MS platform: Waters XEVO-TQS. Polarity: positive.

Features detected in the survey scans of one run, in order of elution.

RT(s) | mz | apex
64 | 269.052 | 9.6e7
64 | 269.180 | 9.5e7
64 | 268.988 | 9.4e7
64 | 268.860 | 9.2e7
64 | 268.924 | 9.0e7
64 | 136.371 | 9.0e7
64 | 269.308 | 8.9e7
64 | 269.244 | 8.7e7
64 | 135.603 | 8.6e7
64 | 269.372 | 7.9e7
64 | 269.436 | 7.2e7
64 | 135.539 | 6.8e7
64 | 269.500 | 6.2e7
64 | 136.435 | 5.8e7
64 | 269.564 | 5.2e7
64 | 267.451 | 3.6e7
64 | 135.474 | 3.5e7
64 | 269.628 | 3.2e7
64 | 269.692 | 2.2e7
64 | 269.756 | 2.1e7
64 | 269.948 | 2.0e7
64 | 269.884 | 1.6e7
64 | 269.820 | 1.5e7
64 | 270.012 | 1.5e7
64 | 270.333 | 1.5e7
64 | 270.269 | 1.5e7
64 | 270.205 | 1.5e7
64 | 270.141 | 1.4e7
64 | 270.077 | 1.4e7
64 | 135.410 | 1.3e7
64 | 270.461 | 1.0e7
64 | 270.525 | 9.9e6
64 | 270.589 | 9.0e6
64 | 293.256 | 4.9e6
66 | 152.060 | 2.5e7
66 | 151.932 | 2.3e7
66 | 151.868 | 2.2e7
66 | 152.253 | 2.2e7
66 | 151.996 | 2.1e7
66 | 152.317 | 2.0e7
66 | 151.804 | 1.9e7
66 | 151.548 | 1.1e7
68 | 313.297 | 1.3e8
68 | 313.169 | 1.3e8
68 | 312.785 | 1.3e8
68 | 313.361 | 1.3e8
68 | 312.721 | 1.3e8
68 | 313.874 | 3.1e7
68 | 314.258 | 2.8e7
68 | 314.194 | 2.7e7
68 | 152.189 | 2.5e7
68 | 314.386 | 2.3e7
68 | 314.450 | 2.1e7
68 | 152.381 | 2.0e7
68 | 294.857 | 8.0e6
68 | 224.357 | 5.1e6
68 | 295.561 | 4.3e6
68 | 224.421 | 4.2e6
68 | 223.781 | 4.1e6
68 | 295.433 | 3.8e6
70 | 313.425 | 1.3e8
70 | 312.657 | 1.2e8
70 | 313.489 | 1.1e8
70 | 312.593 | 1.1e8
70 | 313.553 | 9.0e7
70 | 313.617 | 6.4e7
70 | 312.529 | 6.4e7
70 | 313.681 | 5.0e7
70 | 313.745 | 3.8e7
70 | 314.002 | 3.6e7
70 | 313.809 | 3.3e7
70 | 314.066 | 3.2e7
70 | 314.130 | 2.8e7
70 | 312.465 | 2.7e7
70 | 314.322 | 2.6e7
70 | 314.578 | 1.8e7
70 | 335.003 | 1.8e7
70 | 334.683 | 1.6e7
70 | 335.195 | 1.2e7
70 | 314.898 | 1.1e7
70 | 335.067 | 1.1e7
70 | 295.305 | 8.7e6
70 | 295.241 | 7.8e6
70 | 295.049 | 7.7e6
70 | 294.792 | 7.2e6
70 | 294.600 | 6.9e6
70 | 294.729 | 6.5e6
72 | 195.157 | 1.2e7
72 | 195.221 | 1.1e7
72 | 194.901 | 1.0e7
72 | 195.285 | 1.0e7
72 | 195.349 | 9.5e6
72 | 195.029 | 8.8e6
72 | 195.093 | 8.8e6
72 | 195.413 | 8.7e6
72 | 194.837 | 8.2e6
72 | 194.773 | 7.1e6
72 | 294.921 | 7.0e6
72 | 194.965 | 6.6e6
72 | 161.026 | 4.9e6
